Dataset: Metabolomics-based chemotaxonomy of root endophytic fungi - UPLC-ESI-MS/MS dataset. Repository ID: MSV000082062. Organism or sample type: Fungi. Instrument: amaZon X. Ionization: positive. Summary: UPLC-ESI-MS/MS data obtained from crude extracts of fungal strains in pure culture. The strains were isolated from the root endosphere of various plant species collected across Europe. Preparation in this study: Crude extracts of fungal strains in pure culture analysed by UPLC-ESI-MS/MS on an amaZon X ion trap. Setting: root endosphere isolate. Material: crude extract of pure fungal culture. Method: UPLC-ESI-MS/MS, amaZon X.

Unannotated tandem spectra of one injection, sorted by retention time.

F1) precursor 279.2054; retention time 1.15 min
m/z 261.1288: 1000 / 180.0667: 628 / 219.0327: 464 / 243.0418: 368 / 204.9899: 350 / 215.0734: 257 / 148.9890: 256 / 262.1353: 254 / 253.0531: 182 / 154.1782: 179 / 163.0367: 176 / 220.9594: 170 / 245.2425: 155 / 249.8652: 146 / 123.0816: 141 / 247.0535: 137 / 219.9598: 129 / 234.0816: 126 / 169.2090: 118 / 195.0729: 114 / 263.1920: 111 / 231.0833: 108 / 189.1158: 106 / 165.1136: 100 / 206.0528: 99 / 177.1408: 96 / 208.1464: 90 / 250.1244: 89

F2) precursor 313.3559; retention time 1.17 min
m/z 179.0843: 1000 / 157.1781: 930 / 253.0843: 921 / 257.2592: 814 / 296.3604: 744 / 258.2092: 716 / 214.1155: 681 / 145.0530: 603 / 295.0909: 563 / 211.8344: 488 / 254.0468: 477 / 264.2092: 475 / 281.2096: 453 / 242.2097: 435 / 289.0841: 414 / 279.3340: 400 / 172.1033: 396 / 165.9905: 391 / 250.8660: 384 / 111.1203: 380 / 103.1155: 364 / 182.1152: 349 / 263.3030: 323 / 262.8652: 303 / 229.0529: 301 / 248.9584: 266 / 292.8030: 261 / 203.1778: 253

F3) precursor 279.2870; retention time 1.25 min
m/z 261.1500: 1000 / 218.9588: 930 / 260.9220: 420 / 123.0532: 344 / 180.0422: 344 / 147.1156: 313 / 244.9335: 310 / 205.0475: 280 / 245.1727: 272 / 241.2723: 258 / 226.0532: 253 / 186.9574: 253 / 148.9967: 235 / 200.9396: 232 / 204.0836: 228 / 263.0515: 215 / 214.9534: 212 / 146.1446: 208 / 262.0565: 205 / 263.2522: 197 / 197.9314: 185 / 173.9874: 184 / 121.1213: 179 / 194.1469: 169 / 195.1780: 162 / 252.9521: 157 / 141.1676: 157 / 167.0529: 156

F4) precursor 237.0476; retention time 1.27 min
m/z 118.0251: 1000 / 195.0512: 394 / 219.0229: 294 / 207.0542: 244 / 165.0103: 216 / 176.9926: 121 / 218.0568: 85 / 119.0916: 84 / 220.0728: 81 / 174.1460: 69 / 166.0580: 69 / 173.0594: 57 / 196.0462: 49 / 189.0378: 46 / 217.8344: 45

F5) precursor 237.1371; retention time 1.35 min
m/z 118.0716: 1000 / 195.0813: 361 / 173.0811: 169 / 165.0108: 161 / 177.1155: 151 / 219.0292: 104 / 207.0620: 102 / 178.0678: 92 / 107.9594: 65 / 131.0218: 48 / 196.0348: 48 / 234.9595: 45 / 152.0845: 42

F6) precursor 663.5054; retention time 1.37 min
m/z 607.3030: 1000 / 551.2932: 837 / 608.2798: 680 / 552.2387: 416 / 607.4757: 168 / 496.1971: 101 / 609.2819: 92 / 511.8924: 91 / 495.1956: 59 / 644.7231: 56 / 647.2886: 53 / 601.7324: 52 / 552.5828: 52 / 580.5712: 49 / 654.3087: 48 / 601.0153: 47 / 628.0129: 46 / 607.8695: 45 / 565.3345: 45 / 596.3344: 44 / 598.7354: 41

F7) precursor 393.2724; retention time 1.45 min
m/z 268.1045: 1000 / 373.9544: 748 / 269.1140: 502 / 351.8796: 442 / 348.0496: 411 / 295.0856: 407 / 377.0389: 405 / 320.0916: 372 / 350.6845: 363 / 374.9551: 352 / 348.8346: 317 / 376.4464: 271 / 280.9449: 271 / 314.6785: 237 / 324.2096: 215 / 296.9592: 206 / 304.0844: 198 / 213.0842: 196 / 335.2123: 191 / 377.2830: 187 / 310.2756: 186 / 267.0966: 186 / 225.0536: 169 / 237.1468: 164 / 366.3417: 162 / 346.0812: 150 / 219.9593: 147 / 226.2311: 145

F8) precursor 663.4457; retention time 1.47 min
m/z 607.2833: 1000 / 551.2263: 418 / 608.2782: 414 / 552.2720: 139 / 495.2808: 109 / 551.4667: 76 / 645.8420: 54 / 598.8507: 51 / 607.5544: 48 / 651.7722: 47 / 615.9244: 45 / 616.5109: 45 / 654.2408: 41

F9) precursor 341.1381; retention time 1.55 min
m/z 317.7214: 1000 / 318.8568: 622 / 320.0673: 539 / 322.1324: 461 / 253.0530: 453 / 319.2118: 447 / 228.9790: 431 / 267.1782: 351 / 306.2406: 342 / 329.0555: 337 / 323.0229: 328 / 138.1151: 310 / 318.0729: 301 / 185.9592: 281 / 320.3776: 270 / 227.1813: 269 / 318.2853: 265 / 247.1075: 257 / 173.1152: 233 / 303.1166: 206 / 317.0975: 204 / 191.0841: 198 / 320.7127: 195 / 327.9603: 194 / 305.0302: 190 / 276.9901: 180 / 297.0847: 176 / 214.0531: 172

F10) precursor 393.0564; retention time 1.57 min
m/z 376.1492: 1000 / 148.9981: 854 / 335.2730: 827 / 269.0613: 825 / 268.1646: 642 / 347.9999: 503 / 334.3974: 472 / 321.1033: 432 / 319.9709: 414 / 370.1468: 390 / 274.9915: 361 / 192.1470: 323 / 281.0445: 307 / 267.1566: 298 / 219.9286: 298 / 265.1191: 281 / 376.6785: 272 / 347.0174: 250 / 389.8967: 249 / 373.9765: 244 / 227.1569: 242 / 373.2103: 239 / 301.9944: 239 / 375.2929: 231 / 377.2716: 225 / 352.7151: 224 / 249.1154: 202 / 279.1995: 190

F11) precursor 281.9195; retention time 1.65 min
m/z 265.2312: 1000 / 247.2396: 908 / 263.2272: 829 / 266.1959: 429 / 264.1169: 394 / 167.0466: 368 / 149.1190: 347 / 180.0488: 292 / 163.1280: 240 / 134.9943: 212 / 133.0218: 212 / 150.0178: 189 / 248.1357: 176 / 212.2720: 168 / 207.1149: 161 / 262.1077: 151 / 210.0576: 148 / 195.2092: 143 / 169.1465: 140 / 267.9595: 140 / 232.1780: 138 / 164.2090: 130 / 188.9916: 127 / 152.9921: 124 / 121.1166: 121 / 162.9316: 118 / 209.8656: 111 / 252.0543: 109

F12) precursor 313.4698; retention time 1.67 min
m/z 270.3043: 1000 / 296.1703: 913 / 193.0600: 793 / 269.2073: 791 / 167.1781: 617 / 151.0528: 551 / 243.1154: 544 / 117.1156: 537 / 256.7405: 528 / 173.0999: 475 / 258.2150: 448 / 252.0844: 431 / 294.3213: 422 / 211.0219: 402 / 234.8968: 361 / 257.1553: 352 / 291.7999: 346 / 201.1211: 321 / 109.1415: 317 / 172.0221: 311 / 266.9610: 309 / 276.0839: 303 / 232.9282: 299 / 107.0842: 292 / 268.1181: 279 / 219.2401: 277 / 267.7721: 274 / 287.2719: 271

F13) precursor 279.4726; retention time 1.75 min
m/z 261.1203: 1000 / 208.0997: 807 / 245.2407: 783 / 165.1560: 722 / 179.9895: 664 / 262.0324: 609 / 215.2291: 540 / 201.0258: 499 / 243.0312: 477 / 219.0995: 443 / 177.0616: 416 / 181.1463: 398 / 251.8764: 392 / 214.8017: 382 / 235.0453: 362 / 137.1285: 357 / 244.0946: 352 / 205.1301: 340 / 263.1288: 305 / 173.0375: 297 / 207.2091: 292 / 233.2400: 268 / 234.1813: 241 / 187.0801: 237 / 183.1155: 231 / 124.9901: 217 / 179.1475: 206 / 219.9642: 203

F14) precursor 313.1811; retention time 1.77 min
m/z 295.1762: 1000 / 290.8828: 949 / 137.1780: 885 / 253.9512: 688 / 279.1990: 643 / 296.2397: 615 / 257.2054: 542 / 109.0744: 539 / 266.9285: 522 / 297.2091: 517 / 278.1038: 511 / 165.1468: 421 / 182.0217: 406 / 299.1781: 405 / 213.2094: 310 / 294.2642: 304 / 267.9280: 302 / 157.0261: 250 / 293.8028: 247 / 218.9585: 206 / 276.2405: 203 / 197.0216: 201 / 283.2408: 194 / 172.1459: 191 / 209.9282: 184 / 169.0216: 179 / 280.1782: 172 / 291.8342: 156

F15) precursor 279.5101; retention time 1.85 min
m/z 261.1270: 1000 / 177.0669: 755 / 121.0218: 635 / 245.1383: 583 / 180.0168: 548 / 243.2224: 544 / 199.0638: 510 / 219.0387: 502 / 260.1300: 492 / 204.0343: 443 / 204.9992: 378 / 263.1770: 370 / 219.8663: 354 / 171.0529: 303 / 100.0497: 292 / 215.1367: 288 / 236.0172: 281 / 264.2438: 280 / 246.0531: 254 / 221.1847: 239 / 147.1783: 238 / 225.0518: 216 / 234.2408: 208 / 203.2090: 199 / 210.1467: 195 / 153.0912: 191 / 123.1488: 170 / 263.9589: 169

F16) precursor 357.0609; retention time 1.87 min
m/z 339.1733: 1000 / 243.0299: 890 / 244.8905: 722 / 235.9937: 623 / 268.0096: 610 / 312.0081: 589 / 340.1311: 532 / 312.9919: 531 / 281.2477: 479 / 247.2986: 445 / 328.1782: 441 / 262.9927: 354 / 232.0219: 341 / 293.0678: 323 / 283.2654: 317 / 265.1588: 295 / 279.8702: 291 / 198.9887: 277 / 137.1154: 270 / 298.9594: 243 / 340.7404: 243 / 169.8700: 238 / 224.0215: 228 / 333.3344: 210 / 298.2741: 208 / 206.9713: 190 / 314.9600: 183 / 297.8344: 181

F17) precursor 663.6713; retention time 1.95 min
m/z 607.3192: 1000 / 551.2838: 479 / 608.2725: 377 / 552.2111: 214 / 495.2742: 213 / 606.9871: 132 / 624.3989: 101 / 552.7079: 83 / 553.3640: 77 / 604.8656: 67 / 624.7437: 67 / 646.2872: 61 / 598.7760: 58 / 600.7335: 57 / 616.7744: 57 / 545.7726: 51 / 574.4668: 51 / 638.6177: 48 / 645.4149: 46 / 617.7479: 41

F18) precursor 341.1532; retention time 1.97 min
m/z 324.0262: 1000 / 322.2025: 988 / 123.1371: 900 / 109.1443: 851 / 294.0269: 746 / 179.2065: 728 / 327.6780: 687 / 276.2717: 574 / 282.2217: 551 / 300.0479: 480 / 296.2100: 475 / 338.8660: 461 / 171.0530: 437 / 323.0844: 436 / 195.9905: 435 / 230.9280: 403 / 141.0528: 395 / 278.9899: 353 / 324.8654: 349 / 286.2955: 339 / 321.0253: 335 / 202.0846: 307 / 281.0534: 307 / 325.3019: 302 / 226.8962: 242 / 312.1469: 237 / 321.2495: 233 / 307.9281: 216

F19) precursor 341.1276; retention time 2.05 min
m/z 247.2523: 1000 / 136.1781: 981 / 242.1161: 856 / 282.2838: 812 / 142.1776: 786 / 303.9511: 778 / 296.8758: 727 / 323.1098: 676 / 127.0842: 647 / 298.0875: 645 / 277.1035: 642 / 238.1155: 539 / 321.8663: 517 / 324.2769: 494 / 253.3031: 493 / 265.0802: 489 / 281.9904: 432 / 227.1505: 421 / 333.2401: 414 / 304.3070: 406 / 324.0843: 405 / 260.8026: 396 / 324.8318: 383 / 113.1122: 363 / 279.9620: 360 / 254.8651: 350 / 267.0351: 344 / 265.8028: 326

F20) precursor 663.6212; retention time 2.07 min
m/z 607.2888: 1000 / 551.2531: 631 / 608.2627: 456 / 552.2716: 304 / 495.1935: 247 / 607.4744: 90 / 609.3428: 87 / 647.2415: 85 / 619.8554: 68 / 496.2633: 68 / 646.7874: 64 / 599.9938: 64 / 601.6528: 63 / 615.6441: 53 / 599.0979: 52 / 546.3046: 46 / 619.2092: 46 / 451.2719: 46 / 534.6155: 45 / 618.6624: 45 / 618.1324: 44 / 551.6800: 44 / 621.8656: 43 / 580.0529: 43 / 639.4918: 42

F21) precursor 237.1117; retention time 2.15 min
m/z 117.9895: 1000 / 176.9813: 276 / 194.9724: 208 / 219.0632: 207 / 108.0101: 187 / 118.1282: 181 / 149.9494: 178 / 119.0486: 165 / 166.9912: 141 / 162.1469: 141 / 177.9048: 125 / 217.9280: 122 / 193.0514: 121 / 208.1465: 121 / 136.9993: 119 / 120.0526: 113 / 221.0248: 89 / 148.8345: 72 / 219.2041: 59

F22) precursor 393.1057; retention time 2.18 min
m/z 376.3092: 1000 / 267.2112: 860 / 281.2849: 528 / 374.8336: 525 / 268.1297: 521 / 260.7980: 399 / 279.0409: 397 / 336.0905: 391 / 375.8638: 383 / 293.1125: 317 / 211.9597: 288 / 373.8974: 269 / 195.1155: 267 / 249.1782: 250 / 265.0623: 246 / 173.1156: 239 / 321.1753: 239 / 377.0275: 226 / 199.1439: 223 / 379.3690: 215 / 120.9556: 204 / 323.2801: 203 / 368.8025: 200 / 389.8700: 193 / 328.8664: 188 / 349.2410: 186 / 364.3658: 184 / 269.1825: 183

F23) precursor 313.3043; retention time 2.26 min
m/z 294.0472: 1000 / 288.9905: 877 / 295.0977: 796 / 251.0082: 697 / 281.2873: 679 / 271.7097: 641 / 257.3120: 450 / 223.8344: 449 / 148.9906: 431 / 171.1462: 405 / 252.8031: 399 / 212.9908: 378 / 254.2111: 367 / 282.1133: 325 / 269.3033: 316 / 296.1993: 275 / 255.9591: 268 / 137.1779: 224 / 167.0838: 213 / 177.2094: 207 / 157.0845: 205 / 255.0530: 198 / 150.9279: 188 / 257.0278: 178 / 228.1468: 154 / 182.1773: 143 / 172.1778: 139 / 226.0531: 139

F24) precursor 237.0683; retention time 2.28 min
m/z 118.0692: 1000 / 195.0371: 313 / 213.8905: 141 / 218.9216: 124 / 217.0973: 117 / 208.9299: 107 / 189.0362: 69 / 221.1469: 58 / 177.0071: 55 / 150.0214: 51 / 200.8338: 51 / 107.8694: 45 / 177.8050: 41

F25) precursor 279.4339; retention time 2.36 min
m/z 218.9395: 1000 / 261.1185: 600 / 173.0460: 577 / 242.9763: 533 / 263.2004: 459 / 219.1388: 451 / 145.1778: 376 / 163.1234: 375 / 243.1673: 353 / 180.0649: 327 / 179.1797: 303 / 217.0368: 301 / 209.1474: 295 / 208.1086: 258 / 167.0215: 255 / 234.2054: 244 / 245.1583: 233 / 268.0845: 233 / 158.1065: 232 / 263.9834: 225 / 233.1070: 222 / 215.0848: 209 / 134.9905: 202 / 235.9901: 185 / 227.1468: 180 / 253.8338: 177 / 123.1466: 171 / 177.0211: 170

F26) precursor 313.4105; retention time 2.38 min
m/z 109.0830: 1000 / 257.0726: 971 / 267.0549: 925 / 179.0844: 888 / 257.2783: 850 / 253.1466: 789 / 294.1017: 786 / 239.7406: 703 / 140.0143: 700 / 241.8774: 668 / 103.0219: 641 / 279.2094: 634 / 304.2417: 610 / 276.3008: 572 / 225.0244: 464 / 284.8970: 458 / 164.8657: 435 / 239.1656: 422 / 296.2677: 405 / 255.0217: 386 / 290.8971: 381 / 192.2406: 365 / 286.8660: 363 / 199.0535: 326 / 283.8033: 316 / 223.0215: 315 / 296.9285: 280 / 195.1780: 269

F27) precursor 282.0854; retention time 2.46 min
m/z 247.2717: 1000 / 265.1945: 971 / 263.2007: 505 / 135.1009: 454 / 149.1488: 430 / 181.1328: 353 / 109.1289: 262 / 264.1984: 244 / 170.1021: 214 / 205.0552: 158 / 244.1347: 156 / 167.0895: 147 / 206.0278: 139 / 209.1300: 137 / 137.1407: 134 / 156.1625: 132 / 236.0530: 126 / 261.0564: 108 / 237.0220: 102 / 278.8705: 100 / 262.0868: 99 / 169.0841: 88 / 184.2087: 88 / 280.1255: 87 / 234.1470: 86 / 199.1155: 85 / 176.9908: 80 / 171.1104: 78

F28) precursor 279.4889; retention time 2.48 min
m/z 261.1070: 1000 / 185.0463: 529 / 215.1502: 499 / 208.0071: 469 / 243.9922: 365 / 180.0104: 353 / 201.1525: 332 / 223.2406: 314 / 220.0324: 305 / 235.0760: 303 / 223.8973: 302 / 168.0954: 288 / 217.1977: 272 / 218.9702: 268 / 263.3104: 245 / 262.0844: 243 / 121.0217: 234 / 177.0842: 231 / 107.1214: 227 / 190.1686: 227 / 197.1155: 227 / 239.9280: 214 / 150.0219: 207 / 252.2694: 188 / 221.1469: 182 / 245.2343: 181 / 183.2092: 170 / 181.1467: 155

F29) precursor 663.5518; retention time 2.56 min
m/z 607.2674: 1000 / 551.2585: 703 / 608.3264: 408 / 552.2751: 201 / 607.4325: 167 / 496.2718: 158 / 599.7743: 91 / 495.1449: 85 / 578.8706: 79 / 645.7269: 72 / 528.8773: 72 / 643.7557: 69 / 616.9017: 67 / 550.9669: 65 / 553.2501: 65 / 572.9929: 64 / 527.9280: 57 / 639.4909: 52 / 532.8589: 49 / 618.5497: 47 / 596.7139: 46 / 565.8971: 45 / 634.3358: 44 / 531.8512: 44 / 648.4913: 43 / 617.8391: 42 / 530.9179: 42 / 557.6010: 41

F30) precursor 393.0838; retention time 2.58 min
m/z 267.1832: 1000 / 268.1228: 995 / 309.3279: 678 / 279.9352: 610 / 376.0724: 590 / 370.9773: 578 / 375.2848: 512 / 376.3058: 495 / 373.1381: 453 / 257.0530: 441 / 379.1777: 427 / 304.9014: 413 / 281.1502: 409 / 266.8030: 401 / 331.2421: 401 / 347.8997: 386 / 348.6765: 382 / 374.0369: 381 / 335.2019: 372 / 365.1561: 367 / 351.9590: 358 / 251.1891: 354 / 296.2094: 352 / 350.1511: 347 / 330.8845: 342 / 335.8033: 335 / 337.1930: 296 / 377.7404: 292

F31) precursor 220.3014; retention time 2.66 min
m/z 202.1396: 1000 / 161.1549: 544 / 173.1157: 186 / 178.0374: 176 / 162.1487: 157 / 189.9294: 120 / 144.1467: 115 / 174.0840: 62 / 100.1141: 42

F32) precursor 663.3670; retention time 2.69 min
m/z 607.3234: 1000 / 551.2792: 702 / 608.2767: 415 / 495.2343: 196 / 552.2216: 151 / 645.7522: 125 / 646.7731: 97 / 549.3660: 87 / 643.7029: 81 / 582.5807: 79 / 599.8327: 71 / 653.1469: 71 / 607.7980: 69 / 619.5568: 67 / 644.6738: 60 / 617.7213: 59 / 599.4015: 58 / 552.5498: 53 / 606.9371: 50 / 439.6797: 48 / 348.8974: 48 / 535.6956: 47 / 579.5240: 46 / 624.7510: 46 / 608.5524: 44 / 653.6779: 43 / 650.0420: 43 / 587.7736: 43

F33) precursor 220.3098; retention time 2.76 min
m/z 161.0944: 1000 / 202.1198: 543 / 191.0480: 365 / 201.0087: 335 / 195.8344: 184 / 131.0750: 172 / 147.8970: 128

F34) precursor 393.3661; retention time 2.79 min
m/z 269.1629: 1000 / 268.1438: 659 / 376.3630: 645 / 374.7718: 364 / 171.1650: 352 / 377.2103: 352 / 382.7417: 250 / 374.2855: 246 / 225.1141: 240 / 157.1156: 211 / 267.1674: 208 / 279.0158: 197 / 348.2118: 195 / 309.1510: 189 / 274.1285: 177 / 383.9280: 177 / 263.2094: 175 / 240.1467: 170 / 356.0552: 165 / 319.1156: 165 / 332.8977: 163 / 350.0843: 160 / 245.1470: 157 / 334.0531: 157 / 248.9279: 156 / 279.8974: 150 / 320.8651: 143 / 346.8475: 132

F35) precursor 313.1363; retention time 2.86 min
m/z 253.9740: 1000 / 293.2092: 821 / 295.0536: 622 / 226.1060: 553 / 297.0923: 545 / 167.9619: 542 / 250.1202: 483 / 279.1656: 462 / 190.9595: 451 / 233.9593: 439 / 276.9906: 419 / 239.2403: 413 / 133.0846: 364 / 293.9632: 345 / 224.0218: 338 / 135.1485: 337 / 248.9406: 326 / 296.2737: 326 / 287.8968: 321 / 121.0841: 274 / 165.9705: 247 / 254.1104: 242 / 219.2408: 238 / 153.1156: 203 / 237.0845: 199 / 266.9282: 194 / 182.0666: 167 / 144.9904: 158

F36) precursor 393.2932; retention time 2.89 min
m/z 268.1221: 1000 / 335.1625: 536 / 311.1158: 389 / 269.1458: 356 / 330.1036: 339 / 157.1189: 301 / 227.1194: 289 / 348.9787: 282 / 267.2199: 263 / 242.0507: 249 / 249.2142: 245 / 195.1779: 242 / 309.3659: 239 / 249.0576: 238 / 279.0829: 225 / 372.1985: 224 / 371.2404: 223 / 369.8342: 199 / 377.1680: 196 / 283.2407: 187 / 154.9283: 186 / 273.8789: 183 / 349.2765: 183 / 296.8968: 182 / 375.9305: 181 / 358.0909: 178 / 211.1085: 177 / 351.8668: 168

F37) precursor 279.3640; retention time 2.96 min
m/z 243.0679: 1000 / 261.1097: 986 / 263.1958: 890 / 262.8344: 373 / 201.0975: 355 / 245.2269: 307 / 232.9957: 306 / 245.0507: 303 / 139.1152: 302 / 180.0776: 297 / 218.8413: 286 / 244.1105: 266 / 123.1507: 261 / 131.0784: 255 / 258.8344: 251 / 208.0572: 241 / 166.9914: 239 / 220.1825: 219 / 269.0219: 215 / 149.1155: 211 / 262.0844: 197 / 215.2613: 194 / 181.9283: 190 / 161.1922: 174 / 248.8967: 161 / 153.0531: 146 / 159.1467: 145 / 167.9596: 140

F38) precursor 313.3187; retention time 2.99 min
m/z 297.1739: 1000 / 257.2094: 602 / 180.1134: 542 / 215.0389: 502 / 278.1154: 424 / 123.1013: 380 / 239.1470: 324 / 173.1469: 315 / 252.0772: 299 / 268.1739: 237 / 268.9601: 235 / 163.1471: 234 / 109.0328: 212 / 249.9900: 209 / 248.8964: 206 / 151.1155: 204 / 295.2392: 201 / 254.0245: 177 / 187.1209: 171 / 250.8351: 159 / 237.9281: 142 / 169.9903: 141 / 294.9147: 141 / 183.0215: 139 / 247.9901: 137 / 172.0524: 135 / 186.8970: 125 / 276.1146: 123

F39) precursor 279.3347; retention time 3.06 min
m/z 263.2106: 1000 / 220.0609: 757 / 261.1594: 646 / 243.1660: 556 / 219.0559: 424 / 165.1158: 339 / 148.9856: 306 / 199.1782: 287 / 215.1710: 275 / 178.9910: 262 / 179.9988: 205 / 209.0532: 183 / 187.1464: 181 / 275.0782: 179 / 262.0211: 175 / 224.9597: 172 / 131.1159: 172 / 123.0775: 169 / 239.1700: 162 / 255.8657: 161 / 152.9826: 160 / 236.1155: 160 / 182.0844: 134 / 233.1465: 129 / 223.2719: 128 / 262.2172: 126 / 208.1155: 121 / 234.1528: 114

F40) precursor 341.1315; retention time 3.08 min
m/z 322.2610: 1000 / 322.0842: 801 / 299.0140: 572 / 323.2422: 472 / 314.3062: 432 / 319.1180: 382 / 289.0856: 371 / 189.1157: 364 / 265.2541: 310 / 228.1467: 283 / 224.0847: 219 / 322.7486: 210 / 285.2614: 205 / 266.9596: 203 / 235.1470: 197 / 283.1468: 192 / 314.0793: 179 / 309.9907: 174 / 324.8217: 172 / 228.9279: 159 / 321.2089: 158 / 304.2092: 155 / 336.8979: 154 / 280.9370: 133 / 243.2405: 131 / 278.9298: 128 / 277.0842: 116 / 227.2402: 110

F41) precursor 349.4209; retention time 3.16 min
m/z 326.2120: 1000 / 322.1564: 713 / 316.8655: 627 / 305.0305: 591 / 304.0446: 484 / 323.0502: 456 / 331.2195: 450 / 217.1780: 449 / 268.9907: 413 / 336.3967: 387 / 288.1391: 339 / 321.0861: 322 / 311.1154: 312 / 237.8031: 278 / 240.2096: 242 / 334.1556: 202 / 197.0845: 194 / 330.9418: 194 / 327.8062: 189 / 306.8002: 175 / 166.1148: 167 / 334.9289: 167 / 332.9279: 166 / 263.9590: 154 / 303.0527: 151 / 285.9360: 144 / 273.8799: 139 / 296.1155: 127

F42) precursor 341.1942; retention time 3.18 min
m/z 323.0884: 1000 / 322.2425: 445 / 322.0240: 353 / 312.0556: 227 / 221.1366: 151 / 280.1451: 136 / 165.1423: 125 / 306.0219: 123 / 322.7100: 112 / 181.0527: 89 / 282.0963: 86 / 247.1159: 84 / 235.1461: 74 / 305.0216: 69 / 277.9281: 66 / 125.1159: 62 / 173.1785: 61 / 202.9904: 59 / 294.0833: 59 / 323.7427: 56 / 178.9907: 53 / 324.2093: 53 / 287.9592: 48 / 316.2089: 48 / 199.2408: 48 / 314.7389: 47 / 223.0943: 47 / 157.1150: 46

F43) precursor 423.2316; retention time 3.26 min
m/z 382.0161: 1000 / 289.0251: 813 / 404.0320: 771 / 406.0572: 646 / 407.0206: 586 / 385.9599: 585 / 218.1466: 556 / 343.0236: 529 / 362.0767: 508 / 292.9187: 482 / 402.4788: 477 / 363.0537: 465 / 405.0326: 424 / 255.8660: 420 / 347.1159: 384 / 398.8337: 358 / 401.8031: 355 / 349.0532: 334 / 319.3657: 323 / 419.7416: 304 / 156.9724: 294 / 241.0847: 283 / 382.7664: 282 / 296.1780: 280 / 403.3641: 279 / 377.7734: 269 / 307.8804: 268 / 207.0529: 259

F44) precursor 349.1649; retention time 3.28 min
m/z 332.0387: 1000 / 331.0005: 941 / 163.1157: 795 / 279.2095: 786 / 237.1392: 551 / 321.9005: 501 / 266.9280: 496 / 304.9279: 493 / 230.0842: 491 / 132.0217: 481 / 325.7720: 448 / 254.7716: 447 / 214.9593: 410 / 229.1781: 406 / 207.9594: 357 / 302.9592: 332 / 246.0838: 301 / 333.0224: 284 / 212.8340: 276 / 223.1488: 273 / 322.0857: 262 / 269.8033: 255 / 211.0531: 245 / 289.0842: 233 / 329.1512: 229 / 238.9590: 225 / 320.9913: 212 / 287.0846: 200

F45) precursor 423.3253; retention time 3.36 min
m/z 416.1943: 1000 / 362.0463: 942 / 363.0573: 632 / 404.0084: 587 / 381.2046: 419 / 302.7410: 417 / 310.2106: 411 / 289.1155: 366 / 365.0664: 361 / 379.2915: 333 / 350.0447: 330 / 404.9947: 278 / 298.0404: 273 / 377.9516: 254 / 404.2422: 236 / 199.0248: 234 / 254.1782: 233 / 324.0039: 216 / 332.0723: 197 / 371.1468: 197 / 330.2719: 193 / 155.0845: 189 / 375.8968: 189 / 413.8403: 184 / 352.9598: 183 / 404.8300: 180 / 402.2547: 174 / 409.4914: 174

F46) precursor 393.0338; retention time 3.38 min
m/z 268.0450: 1000 / 386.4673: 915 / 375.1064: 871 / 279.0641: 698 / 374.2322: 697 / 261.7679: 688 / 373.9196: 681 / 268.2603: 611 / 370.9819: 600 / 366.9048: 587 / 281.1288: 559 / 376.1000: 525 / 317.8656: 478 / 347.0247: 466 / 360.9745: 459 / 304.0867: 444 / 347.8515: 434 / 376.2617: 432 / 329.8343: 428 / 224.9593: 424 / 277.2098: 408 / 213.2718: 398 / 352.3683: 380 / 317.0311: 366 / 171.0774: 350 / 335.2090: 350 / 148.8738: 348 / 247.1663: 347

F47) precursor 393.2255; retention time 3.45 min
m/z 268.1774: 1000 / 331.9181: 746 / 376.2182: 695 / 374.0642: 625 / 374.9659: 592 / 385.7693: 507 / 281.1783: 477 / 377.1353: 396 / 260.0217: 341 / 280.0381: 321 / 295.2232: 314 / 379.8968: 279 / 184.0221: 273 / 337.1732: 263 / 383.1783: 260 / 325.0842: 245 / 329.2657: 225 / 345.9276: 218 / 308.1890: 216 / 277.1155: 191 / 267.1782: 191 / 361.9593: 188 / 227.1710: 185 / 347.9271: 169 / 228.1121: 168 / 230.0566: 165 / 235.9357: 151 / 352.2723: 150

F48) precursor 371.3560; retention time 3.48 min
m/z 133.0737: 1000 / 129.0718: 962 / 354.9454: 540 / 352.2017: 493 / 354.2534: 471 / 177.0142: 433 / 307.1155: 400 / 356.0445: 360 / 147.0079: 323 / 351.9269: 277 / 283.1273: 259 / 345.0797: 243 / 235.9517: 233 / 315.0530: 229 / 318.8658: 224 / 323.9905: 219 / 111.0185: 217 / 157.1315: 211 / 352.7961: 200 / 240.7766: 199 / 258.2459: 189 / 326.0728: 168 / 258.8635: 166 / 221.0803: 163 / 284.0232: 162 / 287.1154: 162 / 242.1063: 155 / 113.1153: 151

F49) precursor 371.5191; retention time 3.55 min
m/z 177.0594: 1000 / 133.1704: 459 / 283.0547: 290 / 327.1274: 275 / 353.1115: 266 / 129.1146: 192 / 236.0885: 168 / 352.1295: 147 / 354.0963: 141 / 111.1149: 126 / 357.2820: 122 / 355.0231: 119 / 178.1140: 117 / 310.8932: 113 / 253.1781: 112 / 240.0489: 109 / 220.8137: 108 / 284.0531: 106 / 227.2716: 102 / 329.7953: 101 / 147.0626: 99 / 213.1314: 97 / 265.0798: 97 / 330.8970: 96 / 241.0333: 94 / 221.1693: 92 / 128.8680: 87 / 258.2556: 83

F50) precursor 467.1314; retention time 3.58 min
m/z 460.5530: 1000 / 449.1404: 888 / 342.2100: 622 / 423.1111: 546 / 427.9626: 492 / 424.7784: 434 / 271.9904: 430 / 353.8347: 419 / 353.3371: 406 / 267.2403: 388 / 334.1121: 375 / 424.3921: 346 / 403.9513: 331 / 237.9597: 327 / 450.8041: 303 / 427.2094: 302 / 447.9341: 274 / 241.1782: 261 / 361.1909: 258 / 431.4599: 248 / 333.1770: 244 / 451.9907: 239 / 433.1935: 229 / 334.2443: 223 / 405.1732: 219 / 451.0512: 219 / 403.1438: 215 / 405.9958: 213

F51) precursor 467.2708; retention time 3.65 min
m/z 423.1977: 1000 / 450.2457: 799 / 455.5335: 636 / 451.1786: 549 / 424.1425: 540 / 334.2288: 536 / 435.2094: 461 / 403.9696: 446 / 430.0217: 426 / 405.0814: 401 / 433.8971: 375 / 353.9708: 361 / 450.8235: 304 / 209.8097: 260 / 230.9593: 255 / 442.3358: 238 / 337.2718: 227 / 435.9601: 224 / 432.1030: 223 / 184.1462: 219 / 333.7106: 216 / 360.9592: 213 / 446.0591: 204 / 229.2083: 204 / 446.7441: 202 / 445.3968: 200 / 456.3342: 197 / 306.0217: 194
